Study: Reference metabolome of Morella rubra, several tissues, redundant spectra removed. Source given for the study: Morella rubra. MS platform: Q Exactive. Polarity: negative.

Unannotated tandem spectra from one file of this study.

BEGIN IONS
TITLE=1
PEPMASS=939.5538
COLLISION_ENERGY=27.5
71.013 17
89.023 12
101.023 12
113.023 7
125.023 6
183.139 7
211.133 100
255.233 51
379.124 14
397.135 31
415.145 6
591.266 11
609.275 8
653.374 6
END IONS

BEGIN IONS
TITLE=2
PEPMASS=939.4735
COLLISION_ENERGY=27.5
79.018 18
109.028 1
149.060 20
193.050 29
194.053 1
211.112 4
253.122 1
255.102 16
256.106 1
297.113 100
298.116 9
END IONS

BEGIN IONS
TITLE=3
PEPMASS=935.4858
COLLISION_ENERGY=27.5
71.013 12
85.028 9
89.023 9
96.959 10
101.023 8
125.023 8
171.102 20
209.118 60
211.133 13
229.144 9
309.207 9
327.217 100
397.135 32
415.146 17
END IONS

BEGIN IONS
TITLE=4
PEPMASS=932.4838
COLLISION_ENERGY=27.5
66.068 24
71.012 52
101.023 30
124.102 27
209.118 70
211.134 100
212.137 52
213.142 23
255.234 30
277.216 30
278.222 37
397.133 79
560.336 27
662.888 30
END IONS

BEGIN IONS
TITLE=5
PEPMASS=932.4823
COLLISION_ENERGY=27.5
71.012 49
101.023 23
209.118 49
211.133 100
212.137 51
213.139 27
227.128 22
255.232 26
277.217 48
278.221 49
379.125 22
397.134 61
398.138 32
399.138 22
END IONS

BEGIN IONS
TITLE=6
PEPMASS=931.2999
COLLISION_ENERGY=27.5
79.018 59
109.028 5
149.060 64
150.063 3
167.070 3
193.050 82
194.054 3
211.112 19
253.124 5
255.102 54
256.106 4
297.113 91
298.117 5
931.301 100
END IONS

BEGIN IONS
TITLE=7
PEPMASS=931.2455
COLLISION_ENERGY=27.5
65.002 3
79.018 6
121.028 7
165.018 9
171.044 4
183.081 3
225.092 7
227.034 8
255.030 16
269.082 100
270.085 10
284.032 23
661.156 29
662.159 4
END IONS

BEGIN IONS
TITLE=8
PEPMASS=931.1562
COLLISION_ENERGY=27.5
111.008 5
123.008 5
125.023 59
139.003 9
141.018 5
161.023 5
166.998 5
169.013 100
177.018 8
303.051 6
305.066 6
321.061 17
457.078 9
473.072 9
END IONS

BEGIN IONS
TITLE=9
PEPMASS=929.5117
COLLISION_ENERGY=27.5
71.013 20
85.028 5
89.023 15
101.023 16
113.023 8
125.023 7
183.138 8
211.133 100
212.137 5
277.217 62
379.124 11
397.135 45
415.146 9
591.263 5
END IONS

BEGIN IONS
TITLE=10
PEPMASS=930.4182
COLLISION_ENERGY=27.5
83.013 12
96.959 100
98.955 12
125.023 77
167.034 13
169.014 71
177.018 12
191.055 24
209.118 18
294.128 15
309.151 24
407.117 39
408.120 17
409.128 19
END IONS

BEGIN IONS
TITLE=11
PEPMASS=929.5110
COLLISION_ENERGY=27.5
71.012 16
89.023 12
101.023 12
113.023 7
125.023 6
183.138 6
211.133 100
212.137 6
235.082 6
277.217 57
379.124 11
397.135 49
415.145 8
591.266 6
END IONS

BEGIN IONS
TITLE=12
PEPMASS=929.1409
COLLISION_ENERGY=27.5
111.008 17
125.023 100
139.003 14
161.024 20
169.013 30
175.039 14
177.018 72
243.030 17
285.040 36
301.034 16
303.051 13
319.044 17
423.071 26
439.065 19
END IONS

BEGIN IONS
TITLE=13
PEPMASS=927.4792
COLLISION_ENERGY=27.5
71.012 9
89.023 6
101.023 6
113.023 4
125.023 4
183.138 8
211.133 100
212.137 5
379.124 6
397.135 18
591.266 16
609.277 15
785.387 5
803.399 5
END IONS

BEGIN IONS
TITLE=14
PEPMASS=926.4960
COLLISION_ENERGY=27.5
71.012 100
73.078 33
125.024 32
209.117 72
225.113 46
249.149 89
255.234 37
277.217 94
383.452 39
385.171 32
397.137 50
693.829 35
832.848 44
END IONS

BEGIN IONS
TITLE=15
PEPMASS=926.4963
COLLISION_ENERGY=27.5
87.863 55
89.023 100
209.117 94
210.121 83
211.054 63
255.233 85
397.133 82
692.127 70
END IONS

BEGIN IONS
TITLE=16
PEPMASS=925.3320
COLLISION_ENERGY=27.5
79.956 2
96.959 100
240.079 2
272.069 1
279.102 2
294.126 13
295.129 1
309.150 25
310.153 2
327.160 5
407.117 77
408.120 8
END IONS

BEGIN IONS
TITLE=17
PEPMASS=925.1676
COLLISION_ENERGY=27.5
107.013 24
125.024 30
151.003 100
152.010 20
169.014 43
178.998 99
193.013 13
272.032 15
283.026 13
298.011 16
299.020 14
315.017 11
327.013 14
925.169 62
END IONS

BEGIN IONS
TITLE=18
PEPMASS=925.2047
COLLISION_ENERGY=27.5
151.003 9
178.998 5
243.029 6
255.030 14
271.025 28
287.020 5
300.027 50
301.035 39
315.015 8
330.038 12
331.046 11
447.093 100
448.096 9
477.104 29
END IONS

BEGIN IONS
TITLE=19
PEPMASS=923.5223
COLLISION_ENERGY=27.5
71.013 14
83.049 6
89.023 13
101.023 12
113.023 7
116.927 19
125.024 8
145.029 7
209.118 100
227.128 12
255.233 51
379.125 13
397.135 35
415.144 6
END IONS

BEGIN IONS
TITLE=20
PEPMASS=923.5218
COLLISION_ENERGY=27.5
71.013 15
83.049 5
89.023 11
101.023 12
113.023 5
125.023 7
209.118 100
210.121 7
227.128 12
255.233 55
256.237 5
379.125 13
397.135 43
415.147 8
END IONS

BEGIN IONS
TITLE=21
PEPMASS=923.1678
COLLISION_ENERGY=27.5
125.023 100
137.023 16
161.023 18
169.013 12
175.039 17
177.018 63
243.029 12
255.030 14
285.040 33
305.067 14
423.072 59
573.103 14
591.114 22
771.157 11
END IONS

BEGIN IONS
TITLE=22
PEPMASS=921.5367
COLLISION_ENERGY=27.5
117.033 25
119.049 29
121.028 3
145.028 100
146.032 5
163.039 17
211.076 5
219.065 2
285.207 3
287.223 3
413.232 5
415.249 5
775.501 7
921.536 44
END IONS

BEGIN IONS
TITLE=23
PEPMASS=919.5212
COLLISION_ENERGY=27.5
117.033 29
119.049 33
121.028 3
145.029 100
146.032 4
163.039 19
267.197 3
285.207 7
413.233 11
431.243 6
487.269 3
505.280 5
773.484 9
919.521 40
END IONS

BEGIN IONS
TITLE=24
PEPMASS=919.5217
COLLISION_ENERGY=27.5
117.034 28
119.049 32
121.028 3
145.029 100
146.032 4
163.039 19
267.196 3
285.207 6
413.233 13
431.243 6
487.271 3
505.281 5
773.485 10
919.521 38
END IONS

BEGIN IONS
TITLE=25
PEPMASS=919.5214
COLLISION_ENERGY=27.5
117.033 28
119.049 32
121.029 3
145.029 100
146.032 4
163.039 18
267.196 3
285.207 7
413.233 11
431.244 4
487.272 3
505.280 4
773.483 9
919.521 46
END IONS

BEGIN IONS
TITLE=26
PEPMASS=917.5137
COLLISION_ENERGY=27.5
71.012 19
89.023 17
101.023 15
113.023 9
125.024 8
129.018 10
135.029 8
209.118 100
227.128 13
259.155 19
277.217 58
379.123 11
397.135 47
415.146 11
END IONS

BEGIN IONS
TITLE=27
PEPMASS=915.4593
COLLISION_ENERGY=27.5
71.013 5
72.992 3
75.007 18
85.028 7
87.007 3
89.023 3
97.028 3
115.002 2
129.018 100
130.022 2
135.029 30
171.102 2
175.024 4
277.217 7
END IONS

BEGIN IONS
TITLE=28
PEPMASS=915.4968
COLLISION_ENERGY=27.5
71.012 15
85.028 7
89.023 11
101.023 12
113.023 8
125.024 7
191.055 39
197.118 100
235.081 7
277.217 53
379.124 13
397.134 42
415.146 8
577.253 7
END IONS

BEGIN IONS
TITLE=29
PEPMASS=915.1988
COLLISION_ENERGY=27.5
109.028 6
125.023 63
135.044 64
137.023 23
161.023 31
175.039 7
179.034 100
203.034 10
287.057 8
305.066 22
341.066 7
447.094 6
467.098 51
468.101 7
END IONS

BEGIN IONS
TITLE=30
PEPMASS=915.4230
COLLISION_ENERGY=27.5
151.003 5
163.002 1
178.998 3
226.026 4
227.034 2
243.029 11
254.022 4
255.029 4
271.024 42
272.030 4
300.027 47
301.034 13
463.088 100
464.091 10
END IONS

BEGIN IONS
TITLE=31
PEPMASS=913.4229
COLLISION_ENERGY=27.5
65.002 5
83.013 3
107.013 6
145.065 3
151.003 12
169.065 3
171.044 7
172.052 1
183.081 2
187.076 1
211.076 9
213.055 2
255.066 100
256.069 7
END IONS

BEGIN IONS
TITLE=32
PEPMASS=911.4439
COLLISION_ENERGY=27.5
77.038 2
79.018 8
97.028 3
121.028 6
145.065 2
150.031 2
165.018 8
171.044 2
183.081 3
225.092 5
227.071 3
241.087 2
269.082 100
270.085 7
END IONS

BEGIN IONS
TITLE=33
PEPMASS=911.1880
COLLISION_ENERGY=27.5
139.003 6
151.003 8
178.998 7
255.029 7
271.025 37
287.020 17
299.020 6
300.027 18
301.035 13
316.022 60
317.030 30
447.093 25
463.088 100
464.092 11
END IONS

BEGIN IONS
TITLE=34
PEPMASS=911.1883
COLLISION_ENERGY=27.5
139.003 5
151.003 7
178.998 7
255.029 6
271.025 28
287.020 11
299.020 7
300.027 19
301.035 14
316.022 51
317.029 30
447.093 28
463.088 100
464.091 9
END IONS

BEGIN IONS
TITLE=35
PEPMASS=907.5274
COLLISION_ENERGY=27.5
71.012 16
89.023 12
101.023 13
113.023 7
183.138 6
211.133 100
212.137 7
235.082 6
255.233 59
379.124 15
397.135 44
415.145 7
591.265 7
653.375 5
END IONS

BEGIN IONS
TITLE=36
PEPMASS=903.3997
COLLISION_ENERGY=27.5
71.013 5
96.959 8
113.023 4
125.023 8
169.013 5
209.118 100
227.128 24
379.124 7
397.135 33
407.115 5
415.144 8
589.249 7
607.260 13
903.401 24
END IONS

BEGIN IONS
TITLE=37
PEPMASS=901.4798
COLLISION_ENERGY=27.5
71.013 70
89.023 42
101.023 38
171.102 56
199.133 41
211.133 76
225.113 33
227.128 52
277.217 50
291.197 52
293.212 100
397.135 85
415.146 27
901.477 54
END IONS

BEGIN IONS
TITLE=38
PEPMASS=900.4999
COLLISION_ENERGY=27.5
71.013 56
75.007 42
87.008 42
89.023 19
115.003 66
171.102 53
175.024 100
176.027 18
197.117 29
225.113 21
277.217 66
278.221 20
397.134 24
782.445 44
END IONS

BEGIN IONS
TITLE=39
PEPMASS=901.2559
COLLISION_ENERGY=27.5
91.018 1
122.036 12
125.023 2
137.024 1
169.065 1
169.101 2
171.081 7
213.091 83
214.095 5
239.071 5
257.081 4
419.135 100
420.138 9
END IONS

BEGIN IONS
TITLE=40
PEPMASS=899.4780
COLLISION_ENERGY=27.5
71.012 10
89.023 10
101.023 9
113.023 6
179.055 7
209.118 100
227.128 23
255.233 38
379.125 16
397.135 51
415.145 9
589.251 7
607.261 10
899.479 36
END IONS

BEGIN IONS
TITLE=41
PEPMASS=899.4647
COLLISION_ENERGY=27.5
71.012 27
75.007 9
85.028 6
87.007 25
89.023 10
101.023 12
113.023 6
115.003 31
171.102 11
175.024 58
197.118 61
277.217 32
781.437 9
899.464 100
END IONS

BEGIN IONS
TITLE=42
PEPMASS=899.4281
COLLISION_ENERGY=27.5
71.013 56
73.028 16
83.013 7
85.028 24
89.023 15
99.008 5
101.023 35
113.023 18
125.023 7
161.045 14
515.301 9
677.354 16
839.407 100
840.410 19
END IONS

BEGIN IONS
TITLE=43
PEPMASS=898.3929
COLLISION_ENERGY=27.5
71.013 73
83.013 22
85.028 51
89.023 26
101.023 27
125.024 96
129.018 30
169.013 58
177.018 24
191.054 36
209.118 100
210.120 23
397.137 21
839.403 98
END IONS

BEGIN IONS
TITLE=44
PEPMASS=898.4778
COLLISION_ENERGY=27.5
71.013 100
80.964 10
89.023 15
101.023 16
125.023 13
171.102 38
175.024 12
199.096 11
201.112 18
207.102 15
255.233 38
256.237 21
277.217 9
397.135 21
END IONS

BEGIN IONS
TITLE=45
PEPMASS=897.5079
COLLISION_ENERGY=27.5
71.013 100
89.023 15
101.023 18
113.023 10
141.016 10
171.102 51
199.097 10
201.112 16
207.102 20
225.113 15
255.233 76
397.134 46
861.483 11
897.508 19
END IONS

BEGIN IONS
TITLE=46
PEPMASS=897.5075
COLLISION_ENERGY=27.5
71.013 100
89.023 17
101.023 17
113.023 9
171.102 50
199.098 9
201.113 10
207.102 13
225.113 11
255.233 62
397.135 36
415.145 9
861.487 9
897.505 11
END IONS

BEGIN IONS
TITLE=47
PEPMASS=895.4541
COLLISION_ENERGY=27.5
71.013 13
89.023 7
101.023 7
113.023 5
125.023 3
183.138 8
211.133 100
212.137 5
379.124 5
397.135 18
415.145 4
591.265 11
609.276 11
785.399 3
END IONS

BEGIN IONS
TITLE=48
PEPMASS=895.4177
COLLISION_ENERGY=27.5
71.012 100
89.023 22
101.023 14
109.065 15
125.023 11
163.112 11
207.102 44
209.117 13
211.133 87
225.113 27
397.134 33
799.376 13
817.385 27
818.387 11
END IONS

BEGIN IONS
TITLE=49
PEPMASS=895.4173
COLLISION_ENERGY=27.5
71.013 97
89.023 19
101.023 18
109.065 17
125.023 10
163.112 11
171.102 13
207.102 44
209.118 11
211.133 100
225.113 34
397.135 36
799.376 12
817.384 25
END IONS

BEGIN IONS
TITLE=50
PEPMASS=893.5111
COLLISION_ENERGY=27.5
71.013 6
79.018 4
89.023 5
149.060 6
167.071 10
193.050 9
197.118 28
209.081 6
253.123 8
255.233 18
297.113 100
298.116 11
397.135 13
595.235 5
END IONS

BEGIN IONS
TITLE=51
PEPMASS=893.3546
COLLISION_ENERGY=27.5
71.013 3
79.018 4
101.023 3
149.060 5
167.071 10
193.050 6
197.118 17
209.081 6
253.123 8
255.233 11
297.113 100
298.117 9
397.135 7
595.234 5
END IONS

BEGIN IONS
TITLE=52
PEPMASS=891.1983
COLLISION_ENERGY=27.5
125.023 29
151.003 12
153.018 9
175.003 20
178.998 24
191.034 9
193.014 100
213.091 47
215.034 7
257.046 7
301.035 15
319.046 94
419.135 31
471.057 13
END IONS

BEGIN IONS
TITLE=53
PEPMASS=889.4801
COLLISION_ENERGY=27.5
71.013 19
85.028 5
89.023 15
101.023 14
113.023 9
125.024 9
171.102 100
209.118 6
235.082 6
277.217 67
278.220 6
379.124 16
397.135 47
415.146 8
END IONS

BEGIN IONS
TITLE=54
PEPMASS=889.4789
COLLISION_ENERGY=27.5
71.013 17
89.023 17
101.023 14
113.023 8
125.023 9
171.102 100
209.118 20
210.121 10
235.081 6
277.217 53
279.233 7
379.124 16
397.135 40
415.146 6
END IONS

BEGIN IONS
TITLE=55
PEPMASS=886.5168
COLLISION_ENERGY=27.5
61.987 100
END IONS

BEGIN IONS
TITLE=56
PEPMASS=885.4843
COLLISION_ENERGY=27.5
61.987 3
71.013 2
96.959 3
111.080 1
125.023 1
165.127 17
166.131 1
183.138 78
184.142 5
209.118 5
211.133 4
227.128 100
228.132 7
621.327 1
END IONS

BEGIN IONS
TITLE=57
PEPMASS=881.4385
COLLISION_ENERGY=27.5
61.987 39
71.013 16
83.049 6
89.023 13
101.023 12
113.023 8
125.023 8
163.112 5
209.118 100
227.128 13
273.171 96
274.174 6
397.135 34
415.145 11
END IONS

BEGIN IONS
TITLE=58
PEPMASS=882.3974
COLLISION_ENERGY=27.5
61.987 100
69.145 1
129.018 1
END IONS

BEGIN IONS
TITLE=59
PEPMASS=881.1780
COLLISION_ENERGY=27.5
125.023 5
151.002 5
227.035 9
227.070 5
243.029 5
255.029 24
271.025 33
284.033 13
285.039 4
300.027 91
301.034 24
433.076 100
434.080 9
447.093 19
END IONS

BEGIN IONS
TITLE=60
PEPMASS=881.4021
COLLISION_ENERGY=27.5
61.987 50
71.012 23
75.007 16
89.023 13
96.959 26
115.003 14
175.024 22
197.118 61
209.118 100
407.117 18
731.351 25
849.375 63
850.383 15
881.402 32
END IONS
